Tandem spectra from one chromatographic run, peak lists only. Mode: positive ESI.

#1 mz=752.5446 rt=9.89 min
- over 50%: 184.072
- 15 to 50%: 697.463, 389.299, 146.982
- 4 to 15%: 750.809, 695.450, 573.476, 571.461, 551.494, 549.480, 390.301, 364.261, 279.266, 86.096

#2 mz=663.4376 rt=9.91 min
- over 50%: 663.433, 311.291, 283.261
- 4 to 15%: 661.457, 660.412, 226.952
- up to 4%: 90.975

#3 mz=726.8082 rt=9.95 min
- over 50%: 726.808
- 15 to 50%: 723.542, 685.433, 226.949, 184.072
- 4 to 15%: 724.550, 678.779, 216.921

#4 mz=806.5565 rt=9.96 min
- over 50%: 806.555, 623.494, 184.072, 146.981
- 15 to 50%: 749.496, 748.486, 747.480, 625.506, 624.497, 601.512
- 4 to 15%: 804.547, 626.513, 603.526, 86.096

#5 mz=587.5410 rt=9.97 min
- over 50%: 587.542
- 15 to 50%: 585.722, 585.388
- up to 4%: 216.919

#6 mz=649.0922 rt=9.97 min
- over 50%: 649.092
- 4 to 15%: 631.393

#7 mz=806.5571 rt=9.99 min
- over 50%: 806.555, 184.072, 146.981
- 15 to 50%: 749.497, 748.484, 747.483, 625.507, 624.497, 623.493, 601.512, 86.097
- 4 to 15%: 804.854, 804.540, 603.526

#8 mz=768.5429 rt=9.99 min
- over 50%: 627.528, 184.072
- 15 to 50%: 628.529, 341.301
- 4 to 15%: 766.541, 765.819, 765.480, 629.535, 625.505, 385.269, 342.302, 226.953, 203.178, 164.007

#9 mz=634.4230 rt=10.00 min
- over 50%: 634.417
- 15 to 50%: 226.949, 158.965
- 4 to 15%: 632.397, 632.165, 631.906, 631.406

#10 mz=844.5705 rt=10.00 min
- over 50%: 844.569
- 4 to 15%: 819.541, 781.540, 780.540, 721.470, 184.072, 146.980
- up to 4%: 819.887, 783.545, 782.545, 723.484, 597.477, 563.372, 226.951

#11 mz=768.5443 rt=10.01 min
- over 50%: 627.525, 184.072
- 15 to 50%: 628.532, 341.302
- 4 to 15%: 766.549, 765.832, 629.530, 625.509, 342.306, 226.949, 203.182, 185.075, 164.008, 146.982

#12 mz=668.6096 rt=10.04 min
- over 50%: 311.292, 283.261
- 15 to 50%: 668.610, 312.295, 284.265
- up to 4%: 313.303, 311.212, 285.268, 226.948

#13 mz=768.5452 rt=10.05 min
- over 50%: 627.526, 184.073
- 15 to 50%: 628.526, 341.302, 164.008
- 4 to 15%: 766.536, 723.480, 625.493, 603.533, 330.277, 226.951, 203.178, 146.982, 120.966

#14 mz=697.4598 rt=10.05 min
- over 50%: 311.291
- 15 to 50%: 697.459, 312.295, 309.277
- 4 to 15%: 695.632, 694.626, 310.279, 226.948, 158.964
- up to 4%: 313.296, 184.074

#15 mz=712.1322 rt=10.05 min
- over 50%: 712.130
- 15 to 50%: 573.477, 495.255, 311.289
- 4 to 15%: 664.436, 663.427, 652.451, 608.393, 607.388, 552.324, 551.322, 528.473, 496.266, 226.951

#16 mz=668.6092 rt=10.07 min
- over 50%: 311.291, 283.261
- 15 to 50%: 668.609, 312.296, 284.264
- up to 4%: 313.298, 285.267, 283.198, 226.948, 158.966

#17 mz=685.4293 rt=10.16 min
- over 50%: 685.423, 683.452, 683.119, 682.783
- 15 to 50%: 683.782, 311.292, 297.278
- 4 to 15%: 683.633, 682.622, 312.296, 226.949, 216.923, 184.072, 158.964

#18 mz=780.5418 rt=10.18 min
- over 50%: 780.539, 184.073, 146.981
- 15 to 50%: 723.485, 722.471, 721.467, 599.493, 597.476, 575.494
- 4 to 15%: 724.487, 598.480, 577.510, 576.502, 86.096

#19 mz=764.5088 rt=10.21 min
- over 50%: 623.494, 184.072
- 15 to 50%: 761.165, 624.499, 185.076
- 4 to 15%: 761.837, 761.584, 761.502, 760.830, 627.530, 625.502, 226.948, 164.008, 120.966

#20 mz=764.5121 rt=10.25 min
- over 50%: 184.073
- 15 to 50%: 624.501, 623.498
- 4 to 15%: 762.494, 761.573, 761.497, 761.168, 760.831, 627.527, 625.511, 603.524, 226.952, 185.074, 164.008

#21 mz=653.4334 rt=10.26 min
- over 50%: 653.435
- 15 to 50%: 283.261
- 4 to 15%: 635.156, 398.366, 370.330, 311.289, 226.950, 158.963

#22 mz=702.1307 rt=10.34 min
- over 50%: 702.129, 698.980, 226.950
- 15 to 50%: 699.979, 699.485, 698.479, 158.966
- 4 to 15%: 700.480, 698.911, 362.921, 313.296, 265.959, 243.941, 184.070

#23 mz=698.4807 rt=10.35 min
- over 50%: 698.477, 311.293
- 15 to 50%: 696.640, 312.295, 226.948
- 4 to 15%: 696.789, 695.629, 313.295, 309.275, 184.070, 158.965, 119.087

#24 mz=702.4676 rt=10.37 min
- over 50%: 702.466
- 15 to 50%: 699.486, 698.978, 226.949, 158.965
- 4 to 15%: 699.998, 699.405, 698.477, 362.922, 184.072, 90.975

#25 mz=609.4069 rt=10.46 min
- over 50%: 609.407
- 4 to 15%: 265.962, 226.950, 158.965, 129.986
- up to 4%: 200.952

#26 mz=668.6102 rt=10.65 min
- over 50%: 668.609, 311.292, 283.262
- 15 to 50%: 312.294, 284.265, 226.951, 158.963
- 4 to 15%: 644.101, 643.759, 643.428, 622.034, 265.959, 227.952, 90.976

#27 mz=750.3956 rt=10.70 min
- over 50%: 711.373, 710.375, 709.372
- 15 to 50%: 712.377
- 4 to 15%: 361.268
- up to 4%: 750.401, 713.377, 710.286, 709.224, 693.334, 226.951, 216.923, 184.070, 158.965

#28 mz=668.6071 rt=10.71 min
- over 50%: 311.292, 283.261
- 15 to 50%: 668.613, 312.296, 284.266, 226.950
- 4 to 15%: 644.098, 643.436, 622.020, 536.328, 265.961, 158.965, 129.989, 90.976

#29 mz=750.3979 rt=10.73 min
- over 50%: 709.371
- 15 to 50%: 712.375, 711.370, 710.375
- up to 4%: 750.389, 713.373, 711.285, 710.461, 693.339, 653.309, 362.272, 361.270, 226.950, 216.921

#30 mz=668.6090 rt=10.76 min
- over 50%: 311.293, 283.262, 226.951
- 15 to 50%: 668.609, 284.262, 158.965
- 4 to 15%: 622.019, 312.292, 265.960, 129.987, 90.977

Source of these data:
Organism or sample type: Mus musculus
Instrument: impact
Preparation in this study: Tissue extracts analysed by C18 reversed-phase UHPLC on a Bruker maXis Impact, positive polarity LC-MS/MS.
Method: C18 RP-UHPLC positive maXis Impact
Material: vagina
Treatment: Trichomonas colonization
Tags: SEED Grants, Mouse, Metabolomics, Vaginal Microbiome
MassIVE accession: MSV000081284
